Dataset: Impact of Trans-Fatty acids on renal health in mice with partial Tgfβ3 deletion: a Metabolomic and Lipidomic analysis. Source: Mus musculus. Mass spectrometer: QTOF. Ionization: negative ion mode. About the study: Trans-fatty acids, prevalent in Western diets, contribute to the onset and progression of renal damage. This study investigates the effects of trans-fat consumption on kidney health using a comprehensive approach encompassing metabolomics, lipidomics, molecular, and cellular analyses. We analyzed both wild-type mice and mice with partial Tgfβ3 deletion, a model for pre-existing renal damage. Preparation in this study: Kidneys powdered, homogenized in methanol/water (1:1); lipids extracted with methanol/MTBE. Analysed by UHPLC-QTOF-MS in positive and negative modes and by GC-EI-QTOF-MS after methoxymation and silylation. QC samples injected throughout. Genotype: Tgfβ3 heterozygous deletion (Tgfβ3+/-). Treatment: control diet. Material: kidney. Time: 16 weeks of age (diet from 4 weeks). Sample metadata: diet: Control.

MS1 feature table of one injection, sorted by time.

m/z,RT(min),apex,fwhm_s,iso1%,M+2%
500.226,4.98,9.6e2,6,-,-
381.232,5.02,9.4e2,68,-,-
441.205,5.03,1.0e3,9,-,-
152.900,5.05,1.1e3,88,-,-
477.305,5.05,8.9e2,17,-,-
148.901,5.13,1.2e3,26,-,-
218.868,5.13,9.5e2,73,-,-
352.862,5.15,1.3e3,20,-,-
577.086,5.17,1.6e3,406,-,-
236.951,5.17,9.5e2,85,-,-
152.904,5.17,8.9e2,8,-,-
244.973,5.18,1.4e3,312,-,-
331.264,5.20,1.4e3,8,-,-
281.969,5.23,8.7e2,36,-,-
180.899,5.27,1.5e3,42,-,-
256.948,5.30,1.4e3,10,-,-
181.926,5.40,1.6e3,120,-,-
118.941,5.40,9.6e2,26,-,-
221.947,5.42,1.7e3,100,-,-
270.971,5.43,3.2e3,357,-,-
248.962,5.43,1.1e3,32,-,-
149.908,5.47,1.7e3,334,-,-
651.104,5.48,1.6e3,332,-,-
310.968,5.53,1.2e3,9,-,-
608.039,5.53,1.1e3,445,37,-
198.966,5.57,1.7e3,471,-,-
180.917,5.60,1.5e3,61,-,-
550.283,5.60,1.5e3,11,-,-
225.005,5.60,1.1e3,34,-,-
671.030,5.63,9.7e2,346,-,-
243.889,5.65,9.3e2,57,-,-
256.954,5.67,1.7e3,65,-,-
625.105,5.70,1.1e3,263,-,-
340.985,5.70,9.9e2,95,-,-
281.968,5.72,9.6e2,16,-,-
119.010,5.75,8.9e2,6,-,-
226.967,5.77,9.5e2,68,-,-
164.895,5.77,9.3e2,383,-,-
242.978,5.77,9.1e2,60,-,-
255.942,5.78,9.2e2,74,-,-
140.900,5.82,1.0e3,57,-,-
225.004,5.82,9.5e2,22,-,-
248.080,5.85,8.9e2,6,-,-
211.917,5.87,9.5e2,52,-,-
283.008,5.92,1.0e3,79,-,-
146.962,5.93,1.1e3,6,-,-
596.393,5.93,9.5e2,19,-,-
256.934,6.00,1.3e3,62,-,-
281.967,6.05,8.7e2,23,-,-
467.318,6.07,8.8e2,16,-,-
607.041,6.08,1.5e3,455,-,-
448.979,6.08,1.1e3,9,-,-
210.950,6.20,2.2e3,465,-,-
429.195,6.25,2.4e3,13,30,36
431.259,6.25,1.6e3,11,-,-
256.953,6.25,1.6e3,179,-,-
450.184,6.25,1.2e3,12,-,-
509.237,6.25,1.1e3,15,-,-
419.165,6.25,9.3e2,14,-,-
397.238,6.25,9.3e2,6,-,-
474.193,6.27,3.4e3,11,26,-
417.243,6.27,2.2e3,12,28,-
412.192,6.27,2.1e3,9,-,-
413.221,6.27,2.1e3,11,29,-
479.320,6.27,1.9e3,15,44,-
670.029,6.27,1.5e3,334,-,-
393.240,6.27,1.3e3,8,-,-
623.250,6.27,1.1e3,12,-,-
384.196,6.27,9.3e2,12,-,-
488.243,6.27,8.9e2,15,-,-
385.202,6.27,8.8e2,12,-,-
538.192,6.27,8.6e2,13,-,-
351.252,6.28,2.6e3,11,25,-
383.190,6.28,1.5e3,8,-,-
464.164,6.28,1.1e3,14,-,-
236.951,6.28,1.0e3,43,-,-
622.248,6.30,1.6e3,13,-,-
470.199,6.30,1.1e3,10,-,-
543.178,6.30,8.7e2,9,-,-
420.845,6.30,8.6e2,86,-,-
174.878,6.37,8.5e2,228,-,-
680.059,6.43,2.4e3,419,-,-
152.903,6.43,9.3e2,25,-,-
221.974,6.48,9.3e2,8,-,-
327.034,6.50,1.0e3,12,-,-
352.858,6.52,1.6e3,94,-,-
217.861,6.52,1.2e3,484,-,-
239.905,6.55,1.5e3,189,-,-
241.058,6.57,9.3e2,97,-,-
146.960,6.65,1.3e3,18,-,-
401.975,6.68,9.3e2,246,-,-
180.917,6.70,1.5e3,147,-,-
682.058,6.77,1.3e3,347,-,-
166.866,6.80,1.2e3,71,-,-
176.955,6.80,9.0e2,11,-,-
117.930,6.83,1.5e3,125,-,-
146.962,6.83,1.2e3,22,-,-
281.968,6.83,8.7e2,20,-,-
176.979,6.85,1.0e3,246,-,-
356.030,6.93,3.0e3,182,-,-
221.972,6.98,9.3e2,9,-,-
201.895,6.98,9.2e2,127,-,-
172.867,7.00,8.5e2,41,-,-
433.966,7.07,9.8e2,241,-,-
218.868,7.12,1.0e3,108,-,-
310.178,7.12,9.1e2,33,-,-
504.067,7.15,8.5e2,182,-,-
241.059,7.20,9.7e2,54,-,-
352.860,7.22,1.6e3,74,-,-
256.935,7.23,1.3e3,69,-,-
248.081,7.23,9.4e2,76,-,-
329.958,7.32,1.4e3,179,-,-
420.844,7.33,1.0e3,78,-,-
699.123,7.37,9.7e2,158,-,-
196.970,7.43,1.1e3,208,-,-
340.985,7.43,8.8e2,144,-,-
239.905,7.45,1.4e3,61,-,-
225.916,7.47,1.1e3,132,-,-
196.919,7.47,9.0e2,85,-,-
235.926,7.48,2.1e3,232,-,-
330.953,7.48,1.8e3,176,-,-
237.020,7.50,1.1e3,293,-,-
503.067,7.60,1.6e3,295,-,-
119.010,7.63,9.1e2,28,-,-
114.948,7.77,8.8e2,67,-,-
736.519,7.80,1.2e3,11,55,-
146.962,7.83,1.3e3,22,-,-
429.048,7.85,2.4e3,296,-,-
598.008,7.85,1.1e3,184,-,-
295.993,7.87,1.4e3,183,-,-
310.965,7.93,1.4e3,373,-,-
579.390,7.93,1.2e3,16,-,-
206.988,7.95,3.2e3,51,-,-
681.060,7.95,1.4e3,340,-,-
352.853,7.95,1.4e3,7,-,-
430.048,7.98,1.1e3,260,-,-
726.121,8.02,1.1e3,158,-,-
672.027,8.03,1.1e3,333,-,-
745.048,8.08,1.5e3,118,-,-
376.951,8.12,1.2e3,175,-,-
449.971,8.13,1.8e3,179,-,-
176.950,8.15,9.3e2,18,-,-
327.034,8.15,9.2e2,126,-,-
357.027,8.17,1.8e3,185,-,-
725.122,8.17,1.8e3,191,-,-
596.010,8.17,1.6e3,263,-,-
331.027,8.17,8.7e2,69,-,-
355.987,8.20,1.3e3,430,-,-
352.854,8.22,1.6e3,11,-,-
282.011,8.23,1.7e3,178,-,-
239.905,8.23,1.4e3,21,-,-
191.953,8.32,1.7e3,445,-,-
225.005,8.32,1.2e3,178,-,-
176.954,8.35,9.1e2,59,-,-
352.861,8.37,1.5e3,29,-,-
206.989,8.38,3.0e3,9,-,-
747.046,8.40,8.5e2,165,-,-
243.889,8.48,9.8e2,322,-,-
201.895,8.48,9.1e2,120,-,-
288.936,8.50,1.5e3,342,-,-
727.120,8.52,1.1e3,157,-,-
370.004,8.57,1.8e3,451,-,-
402.976,8.58,1.0e3,169,-,-
958.497,8.58,9.2e2,13,-,-
755.078,8.60,2.0e3,192,-,-
146.962,8.60,1.5e3,32,-,-
281.967,8.60,9.5e2,54,-,-
284.987,8.62,8.9e2,136,-,-
523.989,8.67,1.4e3,182,-,-
352.859,8.70,1.6e3,38,-,-
173.871,8.70,1.2e3,31,-,-
289.907,8.77,1.0e3,121,-,-
299.936,8.80,2.8e3,184,-,-
206.988,8.82,3.0e3,20,-,-
521.992,8.82,2.2e3,182,-,-
310.965,8.82,1.4e3,86,-,-
420.844,8.82,1.2e3,98,-,-
804.067,8.82,8.5e2,154,-,-
597.011,8.83,8.6e2,94,-,-
746.045,8.87,1.4e3,161,-,-
180.917,8.88,1.4e3,106,-,-
744.048,8.90,1.8e3,191,-,-
363.927,8.90,1.1e3,47,-,-
956.979,8.92,1.6e3,22,78,-
374.955,8.93,2.4e3,183,-,-
256.934,8.93,1.6e3,109,-,-
255.942,8.93,1.1e3,135,-,-
236.951,8.95,8.9e2,71,-,-
447.975,8.98,3.4e3,294,-,-
522.992,9.02,1.2e3,108,-,-
119.947,9.04,9.6e2,64,-,-
202.929,9.05,8.7e2,51,-,-
799.140,9.10,9.0e2,42,-,-
221.975,9.12,9.0e2,55,-,-
255.944,9.19,9.7e2,7,-,-
820.065,9.19,9.5e2,34,-,-
448.976,9.20,1.5e3,171,-,-
818.068,9.20,1.1e3,41,-,-
365.922,9.22,8.9e2,44,-,-
301.932,9.27,1.2e3,163,-,-
